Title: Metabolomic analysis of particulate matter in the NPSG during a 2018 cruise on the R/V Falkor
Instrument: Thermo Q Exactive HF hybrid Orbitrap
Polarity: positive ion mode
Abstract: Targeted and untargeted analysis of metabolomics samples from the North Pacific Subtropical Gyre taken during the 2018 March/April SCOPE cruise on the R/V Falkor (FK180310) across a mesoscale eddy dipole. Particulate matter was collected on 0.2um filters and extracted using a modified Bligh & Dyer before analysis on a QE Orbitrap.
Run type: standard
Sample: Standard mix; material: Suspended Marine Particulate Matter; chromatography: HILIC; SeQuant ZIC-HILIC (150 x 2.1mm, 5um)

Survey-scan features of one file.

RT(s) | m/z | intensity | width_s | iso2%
592 | 104.107 | 1.3e7 | 13 | -
592 | 182.033 | 6.8e6 | 68 | -
592 | 184.030 | 3.1e6 | 66 | 9
592 | 192.123 | 5.7e5 | 14 | -
592 | 257.989 | 5.2e5 | 58 | -
592 | 259.987 | 4.8e5 | 58 | 36
592 | 142.007 | 4.7e5 | 65 | -
594 | 190.107 | 5.0e5 | 15 | -
594 | 143.004 | 1.8e6 | 65 | 10
594 | 198.997 | 1.5e6 | 15 | -
594 | 200.994 | 9.0e5 | 15 | 18
594 | 183.034 | 6.6e5 | 67 | -
594 | 195.069 | 4.4e5 | 13 | -
595 | 240.022 | 9.0e5 | 70 | 47
595 | 199.997 | 3.9e5 | 14 | -
599 | 162.076 | 6.5e5 | 13 | -
600 | 252.144 | 2.3e7 | 12 | 1
601 | 102.022 | 4.1e5 | 13 | -
603 | 95.044 | 9.5e5 | 217 | 5
604 | 161.063 | 5.9e5 | 12 | -
605 | 82.538 | 4.9e5 | 10 | -
608 | 166.046 | 1.8e6 | 82 | -
610 | 179.074 | 3.1e7 | 11 | 5
610 | 245.113 | 2.4e7 | 13 | 1
610 | 117.055 | 3.2e6 | 11 | -
611 | 347.145 | 1.8e6 | 13 | 3
612 | 176.092 | 5.5e6 | 12 | 1
612 | 90.055 | 3.7e5 | 4 | -
612 | 165.067 | 3.1e6 | 252 | -
612 | 123.081 | 6.9e5 | 22 | -
612 | 235.913 | 6.2e5 | 205 | -
612 | 130.086 | 4.7e5 | 13 | -
613 | 132.077 | 1.9e6 | 12 | -
613 | 165.071 | 7.7e5 | 258 | -
616 | 93.074 | 8.8e5 | 12 | -
616 | 90.055 | 8.6e5 | 10 | -
616 | 82.538 | 5.3e5 | 5 | -
616 | 102.022 | 4.4e5 | 25 | -
616 | 142.002 | 4.0e5 | 244 | -
617 | 269.105 | 4.3e6 | 13 | 5
618 | 62.061 | 7.4e6 | 246 | -
618 | 122.007 | 5.6e6 | 4 | 14
618 | 120.972 | 3.1e6 | 7 | -
618 | 87.092 | 1.7e6 | 4 | -
618 | 74.097 | 1.0e6 | 20 | -
618 | 132.102 | 8.4e5 | 4 | -
618 | 64.016 | 8.0e5 | 4 | -
618 | 163.033 | 6.9e5 | 4 | -
618 | 101.071 | 6.0e5 | 4 | -
618 | 61.040 | 5.9e5 | 39 | -
618 | 73.077 | 4.8e5 | 4 | -
618 | 111.092 | 3.8e5 | 4 | -
618 | 103.087 | 3.7e5 | 4 | -
618 | 75.056 | 3.6e5 | 4 | -
618 | 60.064 | 3.4e5 | 38 | -
618 | 85.077 | 3.1e5 | 4 | -
618 | 90.092 | 3.1e5 | 4 | -
623 | 258.110 | 2.2e6 | 12 | -
623 | 157.074 | 8.4e5 | 16 | -
625 | 193.053 | 6.4e6 | 12 | 5
629 | 126.022 | 3.2e5 | 14 | -
630 | 144.982 | 6.2e6 | 632 | -
630 | 146.980 | 2.8e6 | 591 | -
630 | 233.915 | 6.5e5 | 268 | -
631 | 74.097 | 6.7e5 | 7 | -
636 | 82.538 | 6.1e5 | 20 | -
637 | 275.071 | 5.4e5 | 12 | -
638 | 200.042 | 4.0e5 | 245 | -
638 | 146.092 | 6.3e5 | 12 | -
641 | 206.102 | 5.9e5 | 13 | -
643 | 74.097 | 7.3e5 | 14 | -
644 | 94.046 | 6.5e6 | 901 | -
645 | 303.119 | 7.8e5 | 13 | -
648 | 92.037 | 6.8e5 | 22 | -
649 | 147.076 | 8.8e6 | 12 | -
649 | 209.048 | 5.5e6 | 12 | 5
649 | 130.050 | 5.4e6 | 12 | -
649 | 84.045 | 1.2e6 | 12 | -
649 | 227.018 | 5.7e5 | 245 | -
649 | 82.538 | 5.6e5 | 21 | -
649 | 124.038 | 4.3e5 | 254 | -
650 | 225.021 | 1.9e6 | 246 | -
650 | 372.190 | 4.4e5 | 11 | -
650 | 126.041 | 4.3e5 | 254 | -
654 | 286.113 | 7.1e5 | 13 | -
654 | 121.068 | 3.5e5 | 19 | -
655 | 122.007 | 5.1e6 | 4 | 14
655 | 118.087 | 3.5e6 | 4 | -
655 | 104.107 | 2.8e6 | 4 | -
655 | 179.074 | 2.7e6 | 4 | -
655 | 353.936 | 2.3e6 | 70 | 46
655 | 245.113 | 1.8e6 | 4 | -
655 | 87.092 | 1.0e6 | 4 | -
655 | 193.053 | 9.7e5 | 4 | -
655 | 123.081 | 9.4e5 | 42 | -
655 | 132.102 | 8.7e5 | 4 | -
655 | 237.987 | 6.3e5 | 4 | -
655 | 64.016 | 5.7e5 | 4 | -
655 | 163.033 | 5.6e5 | 4 | -
655 | 221.023 | 4.8e5 | 4 | -
